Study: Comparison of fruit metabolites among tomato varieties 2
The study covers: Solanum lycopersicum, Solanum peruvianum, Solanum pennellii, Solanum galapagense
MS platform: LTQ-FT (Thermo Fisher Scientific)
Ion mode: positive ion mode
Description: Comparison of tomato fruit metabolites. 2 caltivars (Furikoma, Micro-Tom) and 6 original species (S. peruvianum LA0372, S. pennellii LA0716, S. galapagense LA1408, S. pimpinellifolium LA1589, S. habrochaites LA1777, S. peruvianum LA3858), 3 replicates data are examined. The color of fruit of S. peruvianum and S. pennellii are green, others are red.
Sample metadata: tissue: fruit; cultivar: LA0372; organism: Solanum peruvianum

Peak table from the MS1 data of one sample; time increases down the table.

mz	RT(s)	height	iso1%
609.290	771	2.1e4	-
268.061	771	7.7e3	-
279.159	771	5.5e3	-
221.092	773	2.8e4	-
143.118	773	1.1e4	-
249.206	775	3.6e4	-
538.127	775	3.3e4	-
376.045	775	4.9e3	-
277.092	777	3.3e4	-
414.175	777	1.5e4	-
382.029	777	9.6e3	-
540.946	778	2.9e4	-
365.107	781	1.5e4	-
207.159	781	9.0e3	-
812.418	783	9.1e3	-
294.264	784	2.6e4	-
138.091	784	1.4e4	-
198.186	784	1.1e4	-
376.041	786	1.7e4	-
1139.647	786	6.3e3	-
1101.659	788	7.1e3	-
249.206	790	3.6e4	-
195.088	792	1.9e4	-
308.000	794	1.2e4	-
239.212	794	8.4e3	-
168.102	795	1.2e4	-
391.284	795	1.2e4	-
369.139	797	3.3e4	-
379.038	799	5.4e4	-
221.092	799	3.4e4	-
818.410	799	1.9e4	-
252.217	799	1.4e4	-
287.222	799	6.5e3	-
610.273	801	2.3e4	-
609.290	801	2.0e4	-
300.108	801	1.3e4	-
271.075	801	1.1e4	-
236.114	801	8.5e3	-
1118.720	803	1.8e4	-
207.159	803	1.0e4	-
